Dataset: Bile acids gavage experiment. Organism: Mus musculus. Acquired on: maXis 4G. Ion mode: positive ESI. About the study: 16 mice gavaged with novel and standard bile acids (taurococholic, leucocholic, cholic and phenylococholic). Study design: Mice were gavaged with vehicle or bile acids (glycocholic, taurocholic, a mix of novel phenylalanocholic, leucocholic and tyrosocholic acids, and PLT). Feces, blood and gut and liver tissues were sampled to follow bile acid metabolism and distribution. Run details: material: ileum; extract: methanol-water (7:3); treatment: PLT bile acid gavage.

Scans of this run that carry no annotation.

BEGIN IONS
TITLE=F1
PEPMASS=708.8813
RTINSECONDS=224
243.133 100
261.145 83
230.114 67
528.225 58
708.891 38
707.368 36
545.255 35
429.163 33
132.103 32
229.116 31
202.121 30
486.256 30
200.140 29
197.128 28
213.084 23
699.875 23
706.365 22
300.164 21
229.158 20
201.126 19
504.240 19
213.164 19
643.829 18
299.168 18
643.352 18
244.135 17
316.145 16
156.078 16
327.201 16
136.077 16
217.083 16
357.168 16
448.222 16
644.330 16
231.110 15
215.135 15
END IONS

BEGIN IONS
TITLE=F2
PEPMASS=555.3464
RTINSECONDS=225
215.139 100
228.135 81
217.136 35
86.101 21
200.139 17
136.079 16
216.142 15
129.105 14
227.101 14
195.088 14
120.084 14
211.110 14
183.114 13
172.115 12
169.134 12
229.138 12
201.089 11
110.074 9
211.145 8
486.297 8
213.088 8
199.181 7
245.132 7
155.082 7
147.048 7
340.190 7
201.123 6
183.146 6
538.222 5
130.068 5
159.092 5
226.116 5
104.058 5
173.130 5
157.133 5
130.088 5
END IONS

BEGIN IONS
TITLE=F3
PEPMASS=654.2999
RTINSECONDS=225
171.114 100
143.121 84
270.180 61
201.124 53
651.346 48
229.154 46
215.139 41
225.159 38
428.192 30
371.227 25
136.079 25
315.112 24
541.270 24
265.116 23
172.118 23
407.194 19
654.295 18
406.195 18
173.125 17
263.137 17
637.244 16
147.113 15
315.168 15
197.129 15
230.080 15
277.117 14
326.208 14
651.841 14
183.113 14
187.145 14
652.357 13
102.057 13
185.166 13
652.320 13
243.136 13
429.196 13
END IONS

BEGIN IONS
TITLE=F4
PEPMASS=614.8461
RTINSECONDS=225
244.130 100
201.124 100
229.119 92
173.129 55
613.294 49
215.139 46
502.269 37
357.210 35
385.198 34
229.154 34
314.169 30
201.085 29
120.086 27
86.102 27
183.150 24
217.147 24
285.153 22
486.252 21
185.133 20
488.254 20
329.220 19
601.336 19
205.099 19
147.078 18
330.168 18
211.145 18
251.104 18
129.106 18
136.079 17
317.186 17
286.174 17
187.148 17
387.180 17
261.159 16
384.220 16
559.289 16
END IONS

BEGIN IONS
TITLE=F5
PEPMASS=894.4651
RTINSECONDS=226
894.465 100
786.421 71
558.312 60
657.380 57
215.140 47
787.421 44
316.188 44
639.371 33
892.442 28
411.257 28
540.303 24
768.407 24
360.221 23
658.388 23
187.148 20
559.317 20
246.179 18
344.183 17
147.115 16
429.266 15
572.288 14
489.262 14
317.194 14
640.385 12
891.410 11
769.418 10
703.399 10
892.534 9
890.452 9
629.377 8
891.475 8
229.153 8
560.318 8
544.306 7
788.448 7
412.262 7
END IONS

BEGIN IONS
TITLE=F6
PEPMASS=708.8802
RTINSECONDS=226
243.133 100
261.143 53
230.115 48
708.880 46
428.247 42
229.155 32
446.186 32
528.234 29
706.367 26
202.120 24
263.141 23
707.358 22
231.115 22
357.176 21
185.097 20
642.348 19
244.164 18
244.133 18
644.318 17
627.307 17
699.874 17
545.266 16
244.094 16
299.174 16
537.330 16
317.143 15
360.214 15
217.122 15
215.139 15
628.304 15
316.150 14
132.106 14
120.083 14
429.207 14
392.165 13
217.083 13
END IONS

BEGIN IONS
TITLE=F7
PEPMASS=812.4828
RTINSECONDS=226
580.342 100
598.356 96
215.140 75
812.486 58
485.272 52
599.357 50
570.361 43
581.338 42
467.259 38
327.205 23
481.271 23
229.154 19
228.135 18
468.264 17
325.186 17
443.221 17
240.139 17
500.284 16
277.159 16
314.219 16
554.331 16
810.468 15
229.115 15
201.126 15
342.198 15
197.130 15
213.159 14
505.252 14
120.085 13
342.228 13
368.188 13
490.231 13
452.279 13
471.285 13
186.084 13
506.268 12
END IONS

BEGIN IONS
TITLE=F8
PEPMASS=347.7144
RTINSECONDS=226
251.152 100
223.155 66
110.073 62
86.101 34
120.085 27
344.170 25
178.136 17
233.140 16
132.104 15
178.061 14
224.153 12
252.151 12
197.132 9
138.074 9
288.170 9
302.151 8
203.140 8
222.114 8
206.126 8
207.094 8
240.111 8
122.077 7
239.107 7
284.124 7
121.090 7
183.117 7
157.129 7
183.160 7
141.104 7
111.080 7
231.109 7
288.124 6
143.121 6
250.162 6
255.062 6
270.116 6
END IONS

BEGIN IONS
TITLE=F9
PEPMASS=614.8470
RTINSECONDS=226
285.156 100
177.056 93
229.156 73
201.123 69
229.120 61
384.223 40
441.190 26
215.140 23
120.084 23
385.224 22
328.220 22
257.159 20
244.129 19
202.127 19
286.162 19
217.154 18
265.156 17
86.102 17
230.159 16
172.075 16
387.189 16
129.106 15
230.119 14
356.219 14
136.080 14
173.130 13
244.096 13
213.161 13
441.151 13
187.145 13
329.219 12
187.107 12
330.166 12
201.088 11
185.134 10
225.126 10
END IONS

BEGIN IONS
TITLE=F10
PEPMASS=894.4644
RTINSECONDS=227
894.460 100
657.378 82
558.312 77
786.422 67
316.184 62
411.259 44
639.370 33
540.309 33
892.488 33
147.114 30
892.430 29
344.182 28
658.386 28
559.314 27
768.414 26
429.272 24
215.144 24
787.437 23
360.224 22
891.487 22
177.057 21
489.267 20
187.144 18
317.189 16
769.416 14
544.302 14
572.301 14
430.279 13
246.179 13
443.251 13
617.247 13
703.391 12
640.408 11
298.174 11
526.286 11
787.909 11
END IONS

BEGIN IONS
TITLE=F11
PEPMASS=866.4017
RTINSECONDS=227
866.402 100
333.191 19
491.261 18
516.205 13
159.093 8
376.145 7
433.170 7
261.127 6
316.165 6
656.362 6
534.216 6
334.193 6
506.221 5
177.053 5
147.116 5
215.138 4
606.297 4
864.483 4
129.104 4
492.268 4
443.214 4
120.084 4
753.379 4
542.282 3
702.287 3
247.133 3
557.286 3
207.062 3
376.211 3
263.099 3
132.088 3
863.450 3
375.162 3
245.129 3
393.175 3
341.204 3
END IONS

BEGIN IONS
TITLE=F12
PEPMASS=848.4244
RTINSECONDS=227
542.282 100
443.213 55
543.282 39
429.196 34
848.435 32
514.287 21
846.473 16
328.182 14
846.429 14
444.217 13
229.157 12
263.134 12
215.104 11
808.015 11
845.430 10
455.241 9
542.199 8
844.423 7
187.107 7
843.401 7
602.254 6
515.293 6
616.274 6
345.170 6
215.139 6
430.219 6
544.289 6
369.121 6
496.240 5
598.292 5
607.294 5
610.251 5
229.128 5
325.155 5
469.160 5
400.189 5
END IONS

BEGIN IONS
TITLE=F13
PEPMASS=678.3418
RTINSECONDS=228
263.102 100
235.108 67
376.185 54
303.162 31
377.191 29
264.107 24
159.094 23
186.088 21
447.221 21
129.104 18
187.110 17
120.083 16
175.111 16
230.081 15
416.250 13
118.090 13
476.248 13
261.162 13
270.107 13
185.132 13
397.204 13
173.131 12
86.101 12
201.123 12
233.167 12
157.133 12
229.099 12
214.118 12
243.146 11
232.131 11
267.128 11
187.142 11
231.106 11
415.216 10
229.155 10
275.102 10
END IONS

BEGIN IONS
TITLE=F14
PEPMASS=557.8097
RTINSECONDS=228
217.136 100
229.153 45
215.139 45
247.110 31
245.133 30
486.292 28
227.176 24
120.085 20
260.197 18
299.174 18
228.131 18
172.119 16
487.296 15
326.172 14
86.104 13
227.104 12
201.124 11
199.178 10
230.155 10
171.114 10
218.136 10
330.199 10
199.148 10
272.125 9
242.147 8
229.112 8
340.177 8
173.093 8
357.212 7
185.166 7
446.237 7
316.161 7
177.055 7
200.138 7
243.137 7
201.088 7
END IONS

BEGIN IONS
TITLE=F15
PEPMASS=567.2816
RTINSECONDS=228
265.119 100
136.079 98
293.119 57
235.114 52
229.155 48
421.240 47
437.250 47
567.281 44
197.129 44
120.084 40
215.137 37
237.123 30
229.119 27
187.108 26
292.203 25
340.195 24
243.132 23
86.103 22
116.075 22
213.089 22
169.101 22
403.222 21
438.233 20
300.151 20
171.117 19
242.145 19
245.124 19
201.130 18
143.121 18
295.127 18
306.153 17
231.101 17
565.282 17
110.074 17
205.104 17
202.087 17
END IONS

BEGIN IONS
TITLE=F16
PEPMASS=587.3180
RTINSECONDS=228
212.102 100
187.109 100
201.124 81
120.084 62
215.141 50
229.118 47
200.143 46
159.085 41
228.135 38
215.105 35
229.153 34
141.066 33
177.056 32
185.094 32
294.178 28
227.099 27
173.130 26
86.100 25
147.115 25
246.092 24
136.079 23
217.141 23
110.074 23
213.086 23
186.124 22
187.074 22
116.075 20
129.108 20
167.083 20
183.154 20
492.278 19
244.167 19
385.209 18
211.148 18
197.130 18
358.160 18
END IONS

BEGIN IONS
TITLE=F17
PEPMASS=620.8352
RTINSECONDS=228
177.056 100
178.059 45
200.140 43
341.215 38
247.110 35
228.134 27
258.122 21
302.112 21
171.116 20
263.140 20
441.193 18
204.132 17
442.199 17
230.129 16
143.120 14
265.155 14
619.334 14
120.086 13
277.155 12
244.165 12
187.089 12
229.155 12
145.032 11
357.175 11
229.120 11
201.143 10
358.163 10
286.139 9
472.209 9
540.009 9
245.128 8
618.234 8
480.758 8
401.177 8
480.262 8
342.212 8
END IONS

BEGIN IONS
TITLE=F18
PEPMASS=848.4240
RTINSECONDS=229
542.280 100
443.210 63
848.435 56
808.001 46
543.281 33
846.439 27
429.191 19
514.293 19
845.427 19
515.286 17
215.139 15
230.152 13
544.284 13
513.298 12
187.111 11
729.360 11
460.248 11
571.290 10
328.187 10
666.385 10
334.109 10
617.236 10
370.178 10
845.364 10
229.152 9
247.139 9
159.079 9
263.136 9
445.214 9
328.159 8
519.235 8
488.260 8
205.095 8
444.213 8
844.484 8
207.067 7
END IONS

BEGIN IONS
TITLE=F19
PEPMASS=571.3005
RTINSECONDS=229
229.155 100
571.302 48
136.078 45
215.141 38
243.131 30
201.123 28
553.291 26
120.084 24
211.143 21
86.101 20
554.290 18
428.280 18
183.147 17
213.088 16
159.093 15
110.073 15
216.144 15
213.159 13
229.122 12
227.106 11
312.188 11
230.160 10
410.269 10
126.026 10
200.140 10
143.118 10
228.133 10
197.128 10
266.119 10
115.089 9
225.120 9
101.079 9
102.059 9
147.116 9
183.117 9
155.091 8
END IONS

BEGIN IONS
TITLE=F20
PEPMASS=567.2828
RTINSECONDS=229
265.116 100
136.079 100
229.153 92
237.123 73
293.111 44
235.118 42
437.248 34
350.137 24
120.085 22
243.134 22
238.128 21
110.074 20
567.277 16
438.247 16
229.119 14
266.124 13
421.239 12
201.124 12
187.111 12
118.088 11
171.111 11
247.106 11
147.046 11
228.134 11
211.145 10
221.093 10
137.083 10
215.105 10
565.294 10
183.117 10
187.071 9
215.141 9
217.133 9
295.129 9
199.178 9
86.100 9
END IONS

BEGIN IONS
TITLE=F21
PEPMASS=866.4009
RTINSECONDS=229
187.109 100
333.186 80
147.115 76
136.082 72
229.154 71
488.208 63
426.151 62
513.302 61
213.167 60
235.106 57
526.327 57
274.115 55
277.114 54
514.305 54
864.422 54
229.120 54
674.394 54
606.294 54
204.081 51
587.296 51
527.312 49
393.169 48
434.242 48
444.212 48
218.143 48
187.076 45
572.318 45
491.281 45
213.126 43
443.225 43
516.213 43
733.316 43
178.055 42
344.139 42
247.109 42
441.171 42
END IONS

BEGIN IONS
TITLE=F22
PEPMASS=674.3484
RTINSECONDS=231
674.354 100
229.155 26
263.138 25
412.256 22
672.405 19
471.249 18
229.123 17
201.123 15
671.404 14
120.087 13
101.074 13
136.078 12
341.216 12
344.175 11
86.099 11
671.362 11
342.196 11
358.164 11
473.276 11
227.104 11
666.337 10
175.117 10
171.117 10
343.200 10
429.201 10
159.093 9
672.298 9
221.127 9
428.210 9
284.163 9
316.118 9
442.222 9
216.140 9
299.129 9
665.841 9
212.103 9
END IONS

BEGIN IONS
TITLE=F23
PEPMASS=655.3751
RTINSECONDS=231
471.253 100
147.079 84
260.160 45
212.102 39
325.186 30
130.053 25
584.339 23
472.258 21
296.195 18
201.124 17
86.101 16
513.301 15
385.246 13
408.141 12
454.228 12
297.193 12
314.206 10
585.340 10
279.097 8
414.232 8
261.163 7
326.184 7
526.293 6
280.162 6
148.081 6
228.133 6
627.332 6
183.114 6
455.241 6
215.138 6
313.182 5
173.129 5
374.204 5
342.178 5
251.105 5
527.297 5
END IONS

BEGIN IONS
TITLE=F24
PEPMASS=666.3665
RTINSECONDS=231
471.254 100
201.124 100
296.197 86
147.079 79
493.242 60
666.365 53
465.214 49
260.162 44
385.241 42
314.208 36
343.195 30
183.115 29
173.131 28
456.283 27
130.053 27
325.189 27
570.250 26
472.259 25
513.297 24
86.101 19
606.323 19
371.225 18
212.105 18
215.138 18
297.198 18
245.127 17
584.334 16
663.333 15
200.104 15
514.301 14
442.265 14
187.145 14
570.327 14
494.229 13
286.169 13
585.334 12
END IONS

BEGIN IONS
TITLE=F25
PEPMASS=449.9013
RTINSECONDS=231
274.052 100
228.048 86
187.146 73
256.042 58
173.129 53
201.124 50
120.084 39
136.079 38
128.109 28
251.122 24
430.720 23
157.137 23
279.170 22
219.152 20
132.084 19
86.104 18
170.060 18
275.056 17
227.100 16
215.137 16
183.113 16
217.122 15
229.111 15
175.119 14
230.115 14
147.115 14
104.057 14
191.112 13
279.118 13
271.113 13
187.113 12
185.094 12
263.132 12
147.079 12
229.052 11
143.117 11
END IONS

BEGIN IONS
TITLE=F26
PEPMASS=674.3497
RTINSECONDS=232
674.356 100
412.253 53
263.136 49
672.393 39
299.169 34
215.142 33
384.254 31
187.145 28
429.195 22
229.156 21
541.292 20
542.286 18
242.147 17
672.295 17
243.130 16
201.123 16
229.122 14
300.150 14
185.126 13
298.175 12
86.102 12
187.110 12
211.143 12
414.248 12
426.207 12
244.134 11
265.117 11
199.183 11
343.199 11
301.146 11
197.130 11
375.231 11
496.276 11
235.115 11
245.124 11
344.186 10
END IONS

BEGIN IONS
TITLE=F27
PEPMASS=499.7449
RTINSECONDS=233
201.124 100
136.079 19
380.144 18
278.153 17
229.119 12
202.126 11
217.081 9
147.116 8
183.114 7
229.154 6
279.097 6
493.226 5
391.238 5
129.105 5
215.140 4
187.145 4
86.102 4
156.104 4
141.104 4
381.145 3
251.103 3
120.084 3
277.155 3
130.088 3
392.180 3
279.156 2
184.095 2
315.129 2
249.161 2
494.232 2
137.082 2
330.165 2
217.140 2
189.087 2
104.058 2
143.120 2
END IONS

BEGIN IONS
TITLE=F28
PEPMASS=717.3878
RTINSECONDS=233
299.170 100
272.160 98
344.145 53
415.181 43
486.217 39
419.230 34
298.177 31
171.116 27
197.129 25
446.239 23
472.276 21
599.301 21
169.135 21
215.141 20
101.076 19
86.101 18
185.093 17
273.161 16
245.130 16
143.120 16
247.146 15
458.219 14
397.241 14
201.122 14
229.154 14
136.078 13
300.158 13
316.148 12
231.060 12
271.176 12
280.169 12
416.183 11
213.164 11
256.165 11
302.106 11
373.132 11
END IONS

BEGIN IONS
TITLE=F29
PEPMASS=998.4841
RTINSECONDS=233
998.490 100
229.154 5
608.245 4
391.241 3
229.104 3
770.375 3
215.144 3
207.064 2
415.300 2
721.332 2
481.235 2
513.298 2
996.506 2
208.060 2
609.248 2
918.446 2
204.082 2
263.134 2
996.580 2
201.126 2
586.268 2
700.353 2
776.306 2
750.319 2
758.358 2
274.100 2
392.242 2
704.332 2
722.355 2
352.111 2
379.215 2
493.229 2
906.437 2
555.247 2
445.196 2
538.687 2
END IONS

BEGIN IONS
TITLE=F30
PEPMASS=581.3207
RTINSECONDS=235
213.160 100
185.166 60
312.227 49
344.182 18
136.080 16
86.102 15
214.164 14
313.227 13
235.143 13
120.083 11
263.139 10
175.118 10
186.168 9
199.147 9
159.095 8
558.233 8
355.199 7
215.139 7
579.323 6
173.128 6
475.289 6
540.230 6
284.200 6
303.170 6
201.119 5
227.174 5
229.155 5
579.250 5
425.708 4
344.686 4
129.105 4
243.136 4
241.117 4
185.130 4
236.148 4
199.109 4
END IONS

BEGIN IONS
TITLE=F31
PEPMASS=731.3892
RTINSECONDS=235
229.154 100
230.158 20
731.393 10
546.326 9
265.119 9
729.425 8
215.142 7
263.144 7
503.256 6
342.199 6
499.252 6
343.180 6
201.126 6
567.269 5
322.140 5
376.182 5
183.150 5
187.087 5
729.304 4
359.228 4
217.080 4
197.129 4
463.265 4
626.321 4
558.253 4
553.272 4
547.217 4
302.104 4
696.383 4
279.137 4
328.183 4
327.176 4
528.310 4
610.253 4
728.398 4
221.095 4
END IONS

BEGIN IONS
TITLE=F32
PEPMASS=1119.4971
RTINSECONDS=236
1119.498 100
501.248 11
175.122 10
1116.550 9
305.181 8
696.328 7
602.268 6
773.406 6
846.388 6
387.185 6
772.345 6
720.247 5
412.200 5
273.158 5
628.326 5
604.383 5
764.383 5
197.121 5
690.315 5
535.785 5
475.206 4
429.210 4
665.366 4
728.319 4
1035.623 4
259.105 4
375.195 4
570.340 4
230.150 4
463.275 4
298.073 4
973.454 4
1048.473 4
499.172 4
705.354 4
587.256 4
END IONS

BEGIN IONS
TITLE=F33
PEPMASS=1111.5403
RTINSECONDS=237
1111.547 100
445.236 22
207.066 12
649.311 11
980.472 10
446.237 10
138.061 10
429.221 10
316.125 9
502.215 8
750.350 8
795.374 8
952.447 8
872.446 8
217.115 8
447.217 7
352.092 7
591.320 7
305.193 6
571.748 6
229.153 6
234.079 6
442.219 6
592.313 6
755.758 6
208.065 6
959.314 6
970.444 6
1053.783 6
1058.251 6
719.331 6
1094.545 6
322.167 6
1059.339 6
516.247 5
493.281 5
END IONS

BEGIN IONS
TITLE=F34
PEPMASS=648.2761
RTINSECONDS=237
597.326 100
482.262 98
500.275 71
567.316 65
369.180 63
387.189 59
452.253 52
518.283 48
229.154 43
405.201 40
633.351 39
339.169 28
536.298 23
341.184 21
464.253 21
261.159 21
374.241 21
359.195 20
351.169 20
598.329 19
615.337 18
377.206 17
423.210 15
489.305 15
579.318 13
483.268 12
568.319 12
311.172 11
453.256 10
501.277 10
282.134 10
388.191 9
519.286 8
370.179 8
264.121 8
116.075 8
END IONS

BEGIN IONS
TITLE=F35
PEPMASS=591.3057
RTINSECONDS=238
591.308 100
200.140 30
136.078 27
466.292 23
120.085 22
201.123 21
229.156 16
110.074 13
229.114 11
167.082 11
159.098 11
175.120 11
228.133 10
235.112 10
263.133 9
231.117 9
185.094 9
467.292 9
173.129 9
310.168 9
183.117 8
171.116 8
202.124 8
84.089 7
197.130 7
243.117 7
215.141 7
244.109 7
130.069 7
156.081 7
102.059 7
146.062 7
231.079 6
231.171 6
199.126 6
227.099 6
END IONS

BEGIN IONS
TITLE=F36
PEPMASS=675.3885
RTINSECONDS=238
318.129 100
300.119 87
431.213 53
673.346 45
171.079 29
189.089 27
243.133 24
227.174 20
199.182 20
215.139 17
553.303 17
544.296 16
403.223 14
245.186 12
161.095 11
301.119 10
102.058 10
344.185 9
526.280 9
229.153 9
341.215 9
356.217 9
468.282 8
319.132 8
136.078 8
263.138 8
413.198 8
327.199 8
516.304 7
197.131 7
231.099 7
155.084 7
432.211 7
201.130 7
229.116 7
214.116 7
END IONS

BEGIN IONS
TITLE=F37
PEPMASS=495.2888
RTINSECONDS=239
219.150 100
120.084 73
247.145 52
175.121 26
235.107 26
110.075 20
220.153 20
136.078 19
229.158 19
104.057 18
248.148 18
86.102 17
245.109 15
372.221 14
233.172 14
201.127 13
147.115 13
237.123 13
165.096 12
183.150 12
158.095 12
217.082 11
244.096 11
227.106 11
243.133 10
197.129 10
215.138 10
228.133 10
93.075 10
159.115 10
84.049 9
130.093 9
271.173 9
357.169 9
187.149 9
214.120 9
END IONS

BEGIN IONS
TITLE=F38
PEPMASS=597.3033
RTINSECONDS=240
229.153 100
595.160 54
171.116 51
143.120 36
120.084 29
217.156 26
136.076 26
316.164 26
129.108 25
175.116 24
341.218 24
475.169 24
110.078 23
554.248 23
228.136 23
277.118 21
118.089 19
185.132 19
229.113 19
199.182 18
244.096 18
284.203 17
285.158 17
147.119 17
334.173 16
86.100 16
504.284 16
261.140 16
230.157 16
564.264 15
205.095 15
130.063 15
201.129 14
159.097 14
243.133 14
230.131 14
END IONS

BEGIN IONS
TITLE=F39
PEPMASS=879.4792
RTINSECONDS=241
647.340 100
242.149 87
484.273 72
760.422 55
879.477 49
648.341 28
485.281 23
406.202 22
619.346 21
761.429 21
355.231 20
243.131 19
277.154 18
519.283 15
548.265 13
534.254 13
371.192 13
456.280 12
385.207 12
638.346 12
525.262 12
732.431 12
620.344 11
342.196 11
466.269 10
661.348 10
213.153 10
136.080 10
378.202 10
861.465 9
518.292 8
413.241 7
576.310 7
356.236 7
215.137 7
602.315 7
END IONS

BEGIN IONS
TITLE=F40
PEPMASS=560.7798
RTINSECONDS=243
229.156 100
261.158 26
237.123 23
201.123 23
86.102 18
233.162 17
110.075 17
200.139 16
136.078 15
300.190 14
120.083 13
187.109 13
230.156 12
215.135 12
185.166 12
229.117 11
314.171 11
187.145 11
213.158 10
216.138 10
223.108 10
129.105 10
227.173 10
231.169 10
185.128 10
243.133 10
314.210 9
228.128 9
357.170 9
380.145 9
398.161 9
263.138 9
157.135 9
286.139 8
199.183 8
147.079 8
END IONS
